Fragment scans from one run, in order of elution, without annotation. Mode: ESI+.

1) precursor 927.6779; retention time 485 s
413.262   10%, 537.392   100%, 538.395   36%
539.394   13%

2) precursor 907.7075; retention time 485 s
130.119   3%, 172.945   3%, 200.105   4%
270.207   3%, 315.195   3%, 336.214   3%
344.062   4%, 362.151   3%, 371.222   4%
374.439   3%, 383.467   3%, 393.294   28%
394.297   4%, 403.287   4%, 425.271   3%
466.787   4%, 476.904   4%, 529.985   3%
537.181   3%, 537.391   100%, 538.395   33%
539.392   17%, 719.749   3%, 903.631   3%
904.127   6%, 905.259   4%

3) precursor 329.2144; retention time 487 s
52.942   41%, 91.054   42%, 98.974   40%
118.926   33%, 122.113   36%, 134.936   49%
142.060   38%, 144.967   47%, 162.933   78%
169.105   35%, 180.942   63%, 181.940   36%
185.108   43%, 187.096   41%, 197.112   35%
202.965   34%, 211.129   39%, 214.999   42%
216.988   34%, 222.994   33%, 230.153   65%
237.007   42%, 247.004   34%, 255.122   43%
289.050   34%, 300.233   60%, 314.249   100%
315.251   94%

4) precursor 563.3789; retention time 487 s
108.081   50%, 124.112   22%, 135.108   24%
138.137   35%, 144.074   35%, 187.150   26%
200.880   32%, 242.090   26%, 267.326   39%
277.175   25%, 282.273   52%, 289.172   23%
309.315   26%, 310.292   22%, 327.360   28%
340.182   31%, 350.318   27%, 393.218   25%
399.252   25%, 454.327   26%, 508.309   26%
514.092   26%, 523.727   23%, 537.366   23%
557.492   27%, 561.399   100%, 561.440   23%
561.518   25%

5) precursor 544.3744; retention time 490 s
105.076   54%, 146.941   55%, 164.928   78%
165.074   54%, 179.124   59%, 183.948   54%
184.935   51%, 200.996   58%, 213.947   61%
216.983   55%, 224.983   69%, 232.989   99%
241.001   51%, 245.005   53%, 258.020   47%
259.034   100%, 261.079   58%, 263.271   50%
328.121   47%, 329.105   100%, 373.191   52%
374.852   51%, 435.142   53%, 497.001   52%
509.164   67%, 530.467   50%, 541.416   83%
542.805   54%

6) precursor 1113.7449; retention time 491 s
537.390   10%, 539.391   4%, 599.325   100%
600.327   32%, 601.328   8%

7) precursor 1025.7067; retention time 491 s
141.115   4%, 177.129   4%, 199.079   5%
210.153   5%, 212.874   5%, 213.182   5%
280.289   4%, 299.233   4%, 315.340   4%
323.322   4%, 328.168   4%, 339.290   5%
373.223   4%, 382.100   4%, 387.226   5%
401.283   4%, 425.234   4%, 479.441   4%
506.668   4%, 511.281   11%, 512.298   6%
513.163   4%, 537.121   4%, 537.393   100%
538.397   31%, 539.408   10%, 899.472   4%
966.736   4%

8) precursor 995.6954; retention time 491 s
143.010   33%, 146.040   13%, 147.069   16%
149.039   17%, 156.947   13%, 161.030   15%
274.211   14%, 281.046   14%, 291.210   15%
316.278   13%, 331.287   14%, 334.100   13%
338.268   13%, 341.004   15%, 349.216   14%
356.074   13%, 389.194   15%, 399.188   14%
416.049   13%, 419.328   13%, 481.383   15%
494.321   15%, 497.374   14%, 537.388   100%
538.395   92%, 539.394   17%, 544.388   13%
772.451   14%

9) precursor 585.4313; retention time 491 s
62.095   27%, 123.083   23%, 130.159   30%
143.015   25%, 161.093   25%, 172.213   26%
175.111   24%, 183.123   22%, 209.098   20%
216.119   27%, 219.169   100%, 234.100   19%
236.116   23%, 249.127   49%, 249.155   27%
250.083   19%, 265.115   19%, 277.165   19%
288.188   21%, 292.172   20%, 293.135   19%
305.186   40%, 321.238   21%, 527.373   20%
530.371   21%, 565.591   20%, 579.138   19%
585.425   53%

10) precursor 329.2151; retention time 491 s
88.900   73%, 91.058   71%, 91.092   66%
118.923   67%, 132.081   49%, 137.946   48%
157.084   62%, 166.928   56%, 180.947   100%
182.929   48%, 182.949   58%, 189.111   49%
198.136   56%, 203.038   48%, 211.865   56%
216.983   53%, 222.990   58%, 230.999   100%
232.172   51%, 240.246   51%, 251.025   73%
258.186   62%, 275.025   53%, 298.128   49%
314.219   73%, 314.248   71%, 316.256   73%
327.177   56%

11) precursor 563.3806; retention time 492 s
72.085   18%, 122.095   15%, 164.068   18%
200.976   14%, 209.127   14%, 227.189   15%
268.183   15%, 282.281   14%, 283.138   15%
313.191   13%, 314.207   14%, 355.088   15%
357.176   15%, 366.311   14%, 373.196   13%
384.267   18%, 418.277   12%, 429.262   13%
448.041   14%, 519.363   13%, 521.288   12%
523.388   15%, 560.389   16%, 560.478   14%
560.905   14%, 561.396   27%, 561.501   23%
563.376   100%

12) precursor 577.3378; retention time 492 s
75.001   21%, 95.083   13%, 143.011   16%
165.159   15%, 170.927   15%, 186.944   30%
188.939   25%, 224.942   16%, 240.959   100%
241.963   17%, 242.957   57%, 243.967   14%
293.241   17%, 314.211   15%, 315.111   28%
337.102   14%, 364.288   15%, 396.196   18%
396.355   16%, 409.148   28%, 431.236   18%
449.220   21%, 450.239   19%, 505.286   15%
506.287   20%, 520.358   17%, 535.383   24%
577.330   19%

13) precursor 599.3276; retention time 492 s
117.092   26%, 121.092   24%, 161.119   22%
219.176   22%, 227.192   19%, 242.176   22%
267.118   20%, 267.141   19%, 276.152   19%
293.129   18%, 303.230   27%, 333.199   19%
340.362   21%, 395.376   18%, 441.351   20%
467.278   24%, 470.463   21%, 472.243   19%
517.592   23%, 537.393   42%, 590.348   27%
596.491   32%, 597.342   19%, 597.380   19%
597.453   21%, 597.488   35%, 597.500   50%
599.321   100%

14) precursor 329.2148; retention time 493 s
85.873   13%, 89.875   13%, 118.932   12%
122.924   12%, 134.938   23%, 158.979   11%
162.935   13%, 164.932   13%, 172.937   14%
174.087   19%, 180.931   15%, 184.935   13%
196.040   12%, 216.133   15%, 220.979   22%
230.153   14%, 232.172   21%, 244.175   16%
245.184   24%, 260.000   15%, 268.927   14%
272.199   20%, 298.210   18%, 300.229   22%
301.236   29%, 314.247   100%, 315.249   64%
321.767   12%

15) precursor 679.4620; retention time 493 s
122.093   34%, 163.070   20%, 175.132   18%
182.198   18%, 211.130   19%, 235.059   18%
235.093   17%, 281.056   17%, 307.089   17%
320.665   16%, 343.081   37%, 355.100   20%
383.142   24%, 407.142   16%, 439.202   25%
439.500   17%, 458.265   20%, 481.776   16%
495.259   43%, 496.816   18%, 509.513   19%
542.129   16%, 545.876   25%, 551.325   17%
567.333   30%, 568.345   18%, 675.465   20%
679.460   100%

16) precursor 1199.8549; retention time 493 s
233.822   3%, 297.318   4%, 537.285   4%
537.324   3%, 537.391   100%, 537.482   3%
538.302   3%, 538.396   26%, 539.392   15%
540.400   8%, 540.458   3%, 685.432   14%
685.517   4%, 686.444   8%

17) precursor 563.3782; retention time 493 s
186.800   12%, 200.086   11%, 219.173   9%
274.181   9%, 281.293   10%, 282.284   25%
308.014   10%, 310.159   11%, 315.104   15%
315.273   9%, 359.158   12%, 375.184   13%
390.256   10%, 415.364   10%, 431.240   11%
475.276   11%, 515.226   9%, 520.385   13%
521.316   10%, 521.386   10%, 522.366   11%
523.413   11%, 524.447   12%, 536.762   9%
544.872   10%, 560.388   12%, 561.378   11%
563.374   100%

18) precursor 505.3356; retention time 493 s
119.079   14%, 135.119   19%, 147.105   19%
163.152   16%, 171.102   15%, 189.157   19%
203.175   13%, 204.183   18%, 219.064   15%
307.180   15%, 309.249   14%, 313.297   14%
317.312   19%, 320.155   22%, 321.253   14%
329.178   20%, 393.167   14%, 400.295   16%
447.258   16%, 447.401   14%, 465.309   13%
467.299   16%, 498.810   15%, 502.382   15%
502.422   18%, 503.347   16%, 503.423   14%
505.328   100%

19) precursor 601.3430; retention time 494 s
95.087   3%, 121.099   2%, 122.087   3%
144.086   3%, 175.138   3%, 220.190   2%
265.903   2%, 271.961   3%, 302.374   2%
314.274   3%, 395.163   2%, 418.086   3%
440.916   2%, 523.595   2%, 525.843   2%
537.237   3%, 537.396   7%, 554.522   2%
564.413   3%, 565.799   3%, 583.308   5%
590.633   4%, 596.675   3%, 599.328   6%
599.381   5%, 599.455   3%, 599.520   4%
601.339   100%

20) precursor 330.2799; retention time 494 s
128.054   6%, 134.935   5%, 138.114   6%
151.137   5%, 164.053   5%, 164.929   5%
173.031   5%, 174.072   5%, 174.090   5%
204.129   5%, 204.989   5%, 217.132   5%
230.151   9%, 232.163   5%, 244.168   5%
261.047   5%, 265.835   5%, 274.221   5%
275.088   5%, 287.236   7%, 300.229   13%
301.168   5%, 301.233   13%, 314.247   84%
315.211   7%, 315.252   31%, 316.242   6%
330.278   100%

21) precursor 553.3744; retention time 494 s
96.079   34%, 109.094   28%, 122.096   34%
147.107   32%, 190.136   29%, 191.178   31%
205.185   32%, 260.125   43%, 299.057   29%
313.178   57%, 314.189   30%, 315.160   31%
405.990   45%, 440.268   32%, 454.909   33%
457.175   31%, 465.322   28%, 479.342   30%
509.373   29%, 511.385   31%, 513.419   30%
531.302   36%, 550.626   76%, 551.352   53%
551.420   37%, 551.566   28%, 551.634   100%
553.376   32%

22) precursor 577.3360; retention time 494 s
147.107   17%, 150.062   11%, 167.021   12%
168.935   19%, 170.939   11%, 175.222   14%
219.105   12%, 240.958   100%, 242.956   30%
259.047   18%, 285.256   22%, 299.114   19%
315.122   34%, 337.096   61%, 371.173   12%
372.178   12%, 393.159   62%, 394.161   29%
395.376   15%, 409.150   21%, 411.145   13%
437.196   12%, 449.221   62%, 450.221   15%
473.940   12%, 505.285   66%, 506.280   19%
575.411   14%

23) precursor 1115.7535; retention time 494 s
309.128   4%, 537.391   56%, 538.396   13%
539.391   5%, 601.340   100%, 602.343   34%
603.346   11%

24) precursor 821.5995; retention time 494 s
106.944   10%, 122.100   10%, 156.046   11%
158.104   11%, 171.074   10%, 240.161   9%
249.121   10%, 279.071   10%, 283.132   11%
307.190   10%, 314.161   11%, 388.237   12%
470.307   10%, 511.285   11%, 511.343   12%
537.402   10%, 540.402   10%, 555.038   11%
569.684   10%, 571.367   10%, 679.490   12%
697.456   11%, 737.485   11%, 773.569   10%
795.209   13%, 818.895   13%, 819.544   11%
821.596   100%

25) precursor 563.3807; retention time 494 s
107.082   17%, 165.161   12%, 234.833   13%
237.114   11%, 258.087   11%, 260.077   12%
263.229   11%, 276.156   11%, 310.316   15%
321.207   15%, 333.708   11%, 369.205   12%
371.211   10%, 382.338   11%, 394.206   11%
450.231   13%, 457.554   13%, 468.100   12%
501.333   10%, 505.249   10%, 526.542   12%
527.369   11%, 541.119   16%, 548.208   12%
560.467   15%, 561.387   19%, 561.460   19%
563.377   100%

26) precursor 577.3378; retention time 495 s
100.926   13%, 168.937   31%, 172.092   10%
186.954   9%, 188.946   13%, 196.958   10%
206.977   10%, 211.147   9%, 222.948   14%
240.958   100%, 241.963   12%, 242.952   29%
288.018   11%, 315.110   27%, 320.782   10%
337.095   16%, 378.711   11%, 393.154   26%
409.146   30%, 411.146   22%, 449.224   42%
469.228   10%, 505.279   26%, 506.281   16%
574.391   17%, 575.407   15%, 575.445   15%
577.333   29%

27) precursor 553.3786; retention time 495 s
80.022   42%, 90.007   44%, 115.056   47%
123.127   46%, 149.105   46%, 149.127   42%
201.171   43%, 206.159   52%, 217.091   46%
223.130   45%, 229.122   43%, 243.137   49%
254.972   54%, 263.190   52%, 268.815   43%
272.190   45%, 313.180   100%, 337.935   44%
445.243   47%, 509.360   72%, 510.368   50%
549.349   45%, 550.612   90%, 551.353   74%
551.416   67%, 551.455   69%, 551.507   48%
551.627   81%

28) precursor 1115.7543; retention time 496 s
143.013   9%, 230.996   7%, 265.964   8%
269.887   8%, 333.188   8%, 364.143   8%
388.237   9%, 422.828   8%, 436.800   10%
457.527   11%, 473.961   8%, 537.395   88%
538.390   28%, 539.314   8%, 539.390   8%
599.323   11%, 600.310   10%, 601.341   100%
601.452   9%, 601.498   10%, 601.576   9%
602.335   38%, 602.431   9%, 603.343   17%
619.344   8%, 644.383   8%, 1112.076   8%
1113.259   8%

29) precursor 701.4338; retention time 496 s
122.096   28%, 145.050   30%, 187.070   35%
223.062   83%, 224.073   57%, 226.943   26%
228.147   44%, 232.943   29%, 266.996   37%
268.979   58%, 281.047   39%, 285.015   39%
286.049   33%, 299.056   40%, 300.077   29%
331.152   29%, 341.019   42%, 355.070   64%
357.071   45%, 379.347   27%, 439.199   48%
537.392   40%, 589.303   99%, 590.303   36%
645.369   100%, 646.359   34%, 670.868   30%
699.464   30%

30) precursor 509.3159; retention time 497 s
130.055   10%, 133.034   9%, 137.080   11%
147.117   10%, 167.085   8%, 174.093   12%
174.148   9%, 177.163   10%, 231.205   10%
278.107   12%, 310.257   9%, 325.821   8%
366.193   10%, 374.312   8%, 377.190   9%
381.377   8%, 383.802   10%, 415.473   8%
424.393   9%, 451.312   9%, 457.187   9%
471.879   9%, 506.329   11%, 506.861   9%
507.058   9%, 507.125   9%, 507.325   21%
509.316   100%

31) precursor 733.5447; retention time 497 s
121.097   7%, 138.107   10%, 148.101   7%
155.107   7%, 158.101   6%, 250.140   7%
256.223   6%, 289.053   6%, 290.107   8%
348.179   6%, 380.243   6%, 395.297   6%
396.409   7%, 397.214   7%, 427.284   6%
523.321   6%, 537.386   6%, 554.868   6%
565.084   6%, 668.396   6%, 669.096   8%
679.941   8%, 689.435   6%, 698.433   7%
707.150   6%, 730.517   6%, 730.991   6%
733.537   100%

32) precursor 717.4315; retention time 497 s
101.911   16%, 117.085   17%, 135.115   18%
138.100   14%, 151.107   16%, 206.087   14%
230.150   25%, 235.062   15%, 246.885   15%
251.015   16%, 431.367   22%, 436.376   14%
441.212   33%, 442.224   16%, 489.297   15%
497.272   100%, 498.288   54%, 499.288   19%
500.292   16%, 554.845   16%, 560.348   15%
652.341   15%, 659.268   17%, 713.824   17%
714.439   36%, 714.904   14%, 715.482   21%
717.423   22%

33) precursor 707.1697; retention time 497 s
122.095   8%, 133.098   7%, 162.128   8%
165.084   7%, 189.075   7%, 207.031   7%
223.085   7%, 239.178   7%, 269.851   9%
285.004   7%, 296.107   7%, 299.057   19%
300.057   13%, 301.061   10%, 341.048   8%
355.079   12%, 357.059   9%, 372.182   7%
407.270   7%, 431.113   8%, 515.555   9%
537.406   15%, 589.724   9%, 617.562   8%
654.427   7%, 705.462   24%, 705.514   8%
707.163   100%

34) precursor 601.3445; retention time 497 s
95.086   34%, 109.098   34%, 114.059   38%
143.025   35%, 228.105   36%, 251.136   44%
261.253   38%, 278.150   36%, 305.159   42%
359.365   33%, 386.232   33%, 408.210   33%
431.255   34%, 431.318   38%, 493.378   43%
503.497   34%, 537.389   82%, 538.385   68%
554.437   40%, 561.414   35%, 563.391   33%
563.425   33%, 563.486   38%, 563.992   33%
573.881   58%, 598.699   35%, 599.325   56%
599.510   100%

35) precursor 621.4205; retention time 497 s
58.002   15%, 121.092   18%, 170.931   19%
178.938   15%, 180.932   15%, 186.846   15%
209.259   16%, 222.952   23%, 240.957   92%
241.956   21%, 242.953   100%, 243.953   29%
244.953   16%, 249.152   16%, 340.247   19%
409.145   40%, 410.148   48%, 411.142   48%
412.148   21%, 455.207   28%, 537.388   26%
577.328   89%, 578.341   58%, 579.332   90%
580.332   47%, 581.352   18%, 619.406   31%
621.417   97%

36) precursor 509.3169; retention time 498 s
111.115   18%, 126.004   14%, 134.097   16%
151.152   16%, 208.874   15%, 253.133   15%
256.207   18%, 257.215   15%, 294.166   14%
300.819   17%, 318.796   31%, 326.148   14%
332.339   18%, 367.318   14%, 379.774   15%
401.230   15%, 414.245   14%, 421.348   14%
433.276   17%, 437.437   15%, 448.214   16%
462.394   14%, 483.206   16%, 504.606   15%
506.483   16%, 507.329   52%, 507.375   16%
509.316   100%

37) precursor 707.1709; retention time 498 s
149.044   10%, 150.060   6%, 223.055   14%
225.041   6%, 227.045   10%, 227.213   8%
268.030   7%, 268.987   8%, 270.994   7%
281.048   12%, 299.046   6%, 343.009   6%
354.178   8%, 355.062   9%, 356.066   10%
360.030   7%, 431.073   9%, 431.261   6%
445.870   7%, 527.177   8%, 568.800   6%
593.423   7%, 663.548   6%, 672.383   8%
703.493   6%, 703.587   6%, 704.116   8%
707.165   100%

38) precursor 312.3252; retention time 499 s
109.102   13%, 145.091   36%, 163.126   25%
169.090   14%, 170.104   25%, 171.102   34%
185.117   38%, 190.125   34%, 192.098   30%
196.108   35%, 198.121   34%, 207.026   29%
208.202   26%, 210.127   30%, 212.108   35%
222.135   51%, 225.040   29%, 225.264   28%
228.153   29%, 228.240   47%, 250.158   22%
255.186   37%, 282.172   23%, 296.221   35%
298.139   31%, 299.164   10%, 300.149   38%
312.324   100%

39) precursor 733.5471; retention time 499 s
127.034   15%, 132.106   18%, 142.086   15%
179.919   12%, 186.101   16%, 202.129   13%
223.115   13%, 286.036   14%, 293.125   12%
319.262   13%, 357.884   14%, 363.270   12%
364.174   17%, 387.262   16%, 399.137   12%
439.187   12%, 441.208   14%, 497.292   15%
519.491   13%, 537.391   26%, 539.412   20%
623.055   15%, 700.339   16%, 729.981   14%
730.492   13%, 731.439   14%, 731.521   13%
733.548   100%

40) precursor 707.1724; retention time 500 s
110.058   14%, 137.131   14%, 149.048   12%
209.024   14%, 223.074   14%, 225.046   13%
250.155   13%, 251.123   13%, 267.004   12%
269.093   14%, 281.039   15%, 297.098   14%
300.061   12%, 340.292   14%, 355.062   21%
356.063   18%, 367.293   13%, 394.166   12%
414.391   13%, 455.223   13%, 497.237   14%
551.315   22%, 646.888   13%, 661.760   15%
671.441   17%, 687.817   14%, 705.379   12%
707.167   100%

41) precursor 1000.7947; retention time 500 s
219.174   4%, 337.098   4%, 339.268   5%
341.016   8%, 344.017   5%, 355.070   10%
371.091   9%, 439.203   16%, 440.205   8%
495.266   47%, 496.267   12%, 543.362   7%
551.328   40%, 552.330   23%, 553.334   5%
583.693   4%, 595.058   7%, 601.045   5%
606.101   6%, 607.389   40%, 608.389   20%
609.395   17%, 610.407   7%, 663.451   100%
664.459   38%, 665.462   8%, 941.585   6%
997.205   4%

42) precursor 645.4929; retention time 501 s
117.087   9%, 156.071   9%, 167.105   8%
233.192   12%, 242.954   9%, 249.284   12%
255.160   10%, 263.274   9%, 275.111   10%
283.152   9%, 283.829   9%, 294.213   12%
301.150   8%, 309.217   9%, 374.288   9%
393.301   18%, 520.375   9%, 537.389   9%
539.365   9%, 573.495   10%, 594.130   11%
603.409   9%, 642.452   10%, 642.869   9%
643.441   8%, 643.602   14%, 643.900   11%
645.486   100%

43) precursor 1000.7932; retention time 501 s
94.007   19%, 156.108   19%, 219.166   19%
252.876   19%, 269.005   19%, 281.059   20%
285.024   21%, 336.962   18%, 355.070   23%
358.754   19%, 413.277   20%, 439.205   31%
440.208   25%, 440.957   19%, 495.259   100%
496.264   49%, 497.281   19%, 513.862   26%
551.328   53%, 552.325   29%, 592.617   19%
607.393   75%, 608.393   24%, 663.447   97%
663.537   23%, 664.453   55%, 665.465   20%
997.646   23%

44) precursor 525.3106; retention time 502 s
95.085   21%, 105.071   26%, 111.120   17%
165.161   26%, 185.119   21%, 250.186   23%
257.081   22%, 258.186   21%, 268.219   18%
273.015   21%, 325.695   24%, 389.320   29%
420.135   20%, 425.361   20%, 442.325   18%
448.264   21%, 465.356   18%, 481.260   20%
481.346   19%, 485.321   18%, 492.278   23%
522.596   44%, 523.344   22%, 523.388   66%
523.449   21%, 523.483   27%, 523.599   18%
525.304   100%

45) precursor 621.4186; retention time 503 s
122.095   34%, 124.123   18%, 157.119   20%
177.002   18%, 200.147   22%, 209.035   18%
222.081   16%, 224.941   17%, 240.956   49%
242.957   30%, 265.961   20%, 340.354   18%
388.143   21%, 409.151   17%, 410.151   18%
411.136   27%, 414.127   22%, 447.296   21%
494.135   22%, 517.432   23%, 537.404   17%
576.912   22%, 577.334   17%, 578.333   29%
579.331   39%, 619.284   20%, 619.410   36%
621.414   100%

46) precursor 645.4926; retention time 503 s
117.091   26%, 129.986   21%, 139.009   23%
171.000   30%, 197.985   27%, 240.957   29%
251.043   21%, 281.222   23%, 283.266   21%
310.208   21%, 312.674   25%, 322.764   23%
390.279   26%, 403.307   25%, 431.293   26%
447.303   30%, 457.153   23%, 485.874   24%
531.379   23%, 539.060   22%, 587.256   27%
603.391   24%, 604.480   21%, 628.242   23%
641.904   25%, 642.428   21%, 643.878   23%
645.490   100%

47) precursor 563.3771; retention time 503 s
92.100   14%, 102.085   14%, 114.085   12%
177.169   13%, 188.946   10%, 226.943   11%
229.161   13%, 242.946   11%, 251.040   19%
276.076   15%, 277.182   12%, 295.899   12%
305.239   11%, 307.108   17%, 313.241   13%
331.203   10%, 333.198   12%, 430.306   11%
462.278   10%, 506.278   11%, 518.352   11%
521.312   18%, 525.310   19%, 543.394   12%
560.509   14%, 561.385   21%, 561.491   16%
563.371   100%

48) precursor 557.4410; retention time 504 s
91.052   8%, 114.089   8%, 132.995   7%
149.133   7%, 151.154   7%, 165.076   8%
187.145   8%, 190.160   6%, 194.136   9%
209.026   10%, 268.215   6%, 276.976   9%
286.818   8%, 299.267   6%, 331.258   7%
343.276   9%, 349.090   9%, 351.803   6%
415.221   7%, 455.185   8%, 473.394   9%
517.328   7%, 534.500   7%, 554.371   7%
554.433   6%, 554.854   6%, 555.444   9%
557.435   100%

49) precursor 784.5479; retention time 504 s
107.072   11%, 107.123   6%, 108.078   5%
122.056   11%, 122.095   100%, 123.094   25%
124.085   18%, 184.892   6%, 225.046   6%
288.093   5%, 344.727   6%, 383.142   9%
439.195   22%, 440.191   6%, 452.242   6%
453.276   6%, 471.088   5%, 495.263   20%
524.843   6%, 551.322   14%, 607.382   12%
625.008   6%, 663.439   7%, 664.457   6%
677.437   6%, 732.725   6%, 780.495   6%
781.530   15%

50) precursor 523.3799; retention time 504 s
122.091   75%, 137.934   67%, 162.128   82%
184.892   89%, 216.136   69%, 216.909   89%
229.212   82%, 260.215   65%, 270.319   71%
277.248   65%, 287.151   65%, 292.223   69%
310.127   73%, 310.215   71%, 328.207   84%
329.214   91%, 345.237   65%, 351.243   84%
362.189   80%, 388.370   73%, 389.925   71%
391.901   100%, 415.067   69%, 482.345   76%
509.463   69%, 520.443   73%, 521.333   76%
523.385   93%

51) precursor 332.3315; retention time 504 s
83.094   45%, 90.974   43%, 91.051   42%
106.036   31%, 120.078   19%, 126.892   42%
128.943   33%, 131.069   42%, 149.103   42%
153.130   29%, 172.077   32%, 172.111   34%
204.058   32%, 240.124   28%, 240.269   100%
241.265   69%, 243.069   29%, 255.116   19%
287.175   35%, 300.159   19%, 302.194   12%
303.174   31%, 307.267   15%, 314.200   21%
316.203   26%, 330.172   25%, 330.306   42%
332.336   64%

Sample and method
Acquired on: maXis
Run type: standard
Extract: methanol
Dose: 10 µM
Study: NIH Pharmacologically Active Library
